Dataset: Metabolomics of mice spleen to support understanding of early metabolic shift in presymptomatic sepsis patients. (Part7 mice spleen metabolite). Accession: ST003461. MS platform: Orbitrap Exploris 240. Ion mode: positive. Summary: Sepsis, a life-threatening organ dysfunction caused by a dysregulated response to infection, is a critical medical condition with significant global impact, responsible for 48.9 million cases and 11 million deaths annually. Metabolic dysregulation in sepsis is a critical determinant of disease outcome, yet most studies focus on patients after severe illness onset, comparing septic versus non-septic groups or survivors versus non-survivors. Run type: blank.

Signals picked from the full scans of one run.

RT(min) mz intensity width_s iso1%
6.90 98.079 5.1e4 23 -
6.91 241.068 4.4e5 4 -
6.91 386.238 1.9e5 2 -
6.91 237.170 1.1e5 9 -
6.91 490.322 6.6e4 5 -
6.91 180.102 5.8e4 13 -
6.91 111.044 5.6e4 9 -
6.91 163.039 4.9e4 11 -
6.91 228.232 4.3e4 156 -
6.91 106.086 4.2e4 51 -
6.92 357.236 4.2e5 3 35
6.92 173.081 1.8e5 3 -
6.92 234.134 1.2e5 3 -
6.92 840.851 1.0e5 3 -
6.92 799.635 8.3e4 3 -
6.92 155.070 6.8e4 6 -
6.92 193.122 6.8e4 9 -
6.92 299.149 6.3e4 3 -
6.92 239.089 6.0e4 3 -
6.93 80.948 4.8e4 14 -
6.95 298.163 2.7e5 2 -
6.95 408.252 1.4e5 3 -
6.95 87.044 1.4e5 21 -
6.95 416.286 1.3e5 3 -
6.95 882.609 1.2e5 5 -
6.95 934.406 6.4e4 5 -
6.95 168.919 6.3e4 41 -
6.95 136.990 5.5e4 82 -
6.96 370.736 3.3e5 3 34
6.96 272.197 3.2e5 3 -
6.96 860.860 3.0e5 3 -
6.96 740.464 2.8e5 3 -
6.96 199.180 2.5e5 40 -
6.96 258.170 1.6e5 3 -
6.96 201.112 9.1e4 6 -
6.96 223.094 7.2e4 29 -
6.96 198.185 5.3e4 152 -
6.97 453.344 4.4e5 3 -
6.97 115.075 3.5e5 3 -
6.97 182.190 2.9e5 3 -
6.97 861.058 1.6e5 3 -
6.97 934.818 1.4e5 4 -
6.97 881.718 1.2e5 4 -
6.97 881.772 8.2e4 7 -
6.97 199.096 7.7e4 20 -
6.97 177.112 7.7e4 7 -
6.97 216.100 6.8e4 7 -
6.97 243.122 6.8e4 11 -
6.97 248.126 6.2e4 3 -
6.97 175.090 6.1e4 79 -
6.98 933.526 4.2e5 3 40
6.98 933.583 3.8e5 3 -
6.98 933.347 3.7e5 5 26
6.98 933.644 3.0e5 3 62
6.98 936.581 1.7e5 3 -
6.98 936.638 1.1e5 5 -
6.98 213.146 9.5e4 3 -
6.98 151.075 8.9e4 8 -
6.98 881.495 7.3e4 4 -
6.98 198.149 6.0e4 14 -
6.99 933.465 4.4e5 3 -
6.99 933.288 3.7e5 4 -
6.99 933.702 2.7e5 3 53
6.99 392.749 2.4e5 3 -
6.99 933.229 2.4e5 3 -
6.99 632.336 1.5e5 3 -
6.99 933.760 1.4e5 4 -
6.99 281.196 1.4e5 7 -
6.99 936.696 1.1e5 3 -
6.99 843.114 9.9e4 5 -
6.99 881.661 9.8e4 3 -
6.99 887.271 7.7e4 3 -
6.99 285.131 6.6e4 4 -
6.99 244.154 5.3e4 9 -
7.00 933.170 2.3e5 3 -
7.00 342.189 2.1e5 3 -
7.00 886.669 2.0e5 3 -
7.00 242.223 2.0e5 2 -
7.00 886.867 1.9e5 3 -
7.00 887.070 1.2e5 3 -
7.00 736.910 1.1e5 3 -
7.00 936.462 8.9e4 4 -
7.00 937.870 7.3e4 4 -
7.00 129.052 6.3e4 47 -
7.01 277.128 3.0e5 3 -
7.01 195.099 3.0e5 3 -
7.01 252.207 3.0e5 3 -
7.01 299.110 2.6e5 3 -
7.01 426.212 2.4e5 3 -
7.01 197.078 1.1e5 3 -
7.01 155.070 7.7e4 3 -
7.01 881.552 7.7e4 3 -
7.01 352.160 6.3e4 3 -
7.02 227.212 3.2e5 3 -
7.02 294.215 2.9e5 3 -
7.02 209.041 1.9e5 3 -
7.02 157.086 1.2e5 3 -
7.02 936.517 1.0e5 7 -
7.02 175.096 8.9e4 3 -
7.02 189.112 7.8e4 3 -
7.02 72.044 7.7e4 96 -
7.02 142.086 4.4e4 3 -
7.03 756.449 3.8e5 3 73
7.03 116.107 1.8e5 9 -
7.03 474.291 1.0e5 3 -
7.03 193.122 7.8e4 7 -
7.03 245.138 6.6e4 4 -
7.03 249.170 6.6e4 4 -
7.03 148.097 5.2e4 5 -
7.03 203.128 5.0e4 5 -
7.05 212.176 3.2e5 3 -
7.05 266.223 2.7e5 3 -
7.05 143.118 1.2e5 3 -
7.05 90.091 6.9e4 81 -
7.05 251.126 6.3e4 7 -
7.05 288.922 6.0e4 18 -
7.05 175.036 5.3e4 5 -
7.06 158.118 1.8e5 5 -
7.06 213.110 1.7e5 5 -
7.06 123.080 1.7e5 40 -
7.06 935.094 1.0e5 3 -
7.06 181.085 9.7e4 6 -
7.06 271.115 9.6e4 8 -
7.06 231.159 8.5e4 6 -
7.06 190.077 7.2e4 48 -
7.06 159.102 6.9e4 4 -
7.07 141.091 2.0e5 19 -
7.07 843.622 1.9e5 3 -
7.07 723.392 1.6e5 3 -
7.07 843.455 1.3e5 3 110
7.07 843.957 1.2e5 4 -
7.07 217.068 9.1e4 48 -
7.07 228.159 8.7e4 3 -
7.07 83.086 8.6e4 41 -
7.07 342.249 8.3e4 5 -
7.07 221.138 8.2e4 4 -
7.07 111.117 8.0e4 5 -
7.07 325.222 7.7e4 5 -
7.07 253.142 6.8e4 17 -
7.07 444.807 5.9e4 50 -
7.07 800.102 5.1e4 5 -
7.07 83.049 4.9e4 5 -
7.08 836.972 2.0e5 3 -
7.08 144.102 5.1e4 7 -
7.08 97.101 4.7e4 6 -
7.08 308.936 4.5e4 11 -
7.09 827.447 1.2e5 3 129
7.10 793.453 2.4e5 3 99
7.10 769.244 1.2e5 3 -
7.11 167.107 3.5e5 19 -
7.11 245.138 2.3e5 3 -
7.11 285.131 1.6e5 3 -
7.11 207.099 1.3e5 5 -
7.11 120.102 8.6e4 185 -
7.11 149.023 7.4e4 16 -
7.11 460.780 5.9e4 54 -
7.12 306.155 2.7e5 3 -
7.12 343.136 1.9e5 3 -
7.12 853.670 1.5e5 6 -
7.12 118.979 1.2e5 40 -
7.12 386.275 1.2e5 4 -
7.12 229.107 1.1e5 6 -
7.13 184.133 2.1e5 3 -
7.13 196.170 1.2e5 172 -
7.13 278.888 8.4e4 99 -
7.15 846.630 4.1e5 3 -
7.15 846.464 3.9e5 5 78
7.15 301.162 3.2e5 3 -
7.15 277.141 2.8e5 3 -
7.15 269.136 2.4e5 4 -
7.15 116.986 1.4e5 82 -
7.15 97.065 1.2e5 48 -
7.16 856.273 2.9e5 5 -
7.16 128.107 2.0e5 5 -
7.16 168.138 1.9e5 5 -
7.16 87.080 1.5e5 26 -
7.16 246.170 1.0e5 5 -
7.16 333.300 7.8e4 115 -
7.17 241.141 3.5e5 5 -
7.17 169.122 3.4e5 6 -
7.17 186.149 2.4e5 4 -
7.17 81.070 2.0e5 7 -
7.17 187.133 1.6e5 3 -
7.17 226.951 1.2e5 18 -
7.17 113.096 1.2e5 14 -
7.18 107.085 3.9e5 6 -
7.18 321.131 2.9e5 3 -
7.18 191.104 2.4e5 4 -
7.18 83.060 1.0e5 85 -
7.18 85.065 9.4e4 44 -
7.18 102.128 9.2e4 67 -
7.19 159.982 8.9e4 5 -
7.21 643.406 3.9e5 3 -
7.21 228.149 3.5e5 3 -
7.21 434.275 2.8e5 3 -
7.21 117.091 2.7e5 7 -
7.21 139.112 1.3e5 10 -
7.21 99.080 1.1e5 5 -
7.21 255.122 8.7e4 3 -
7.22 665.420 3.5e5 3 -
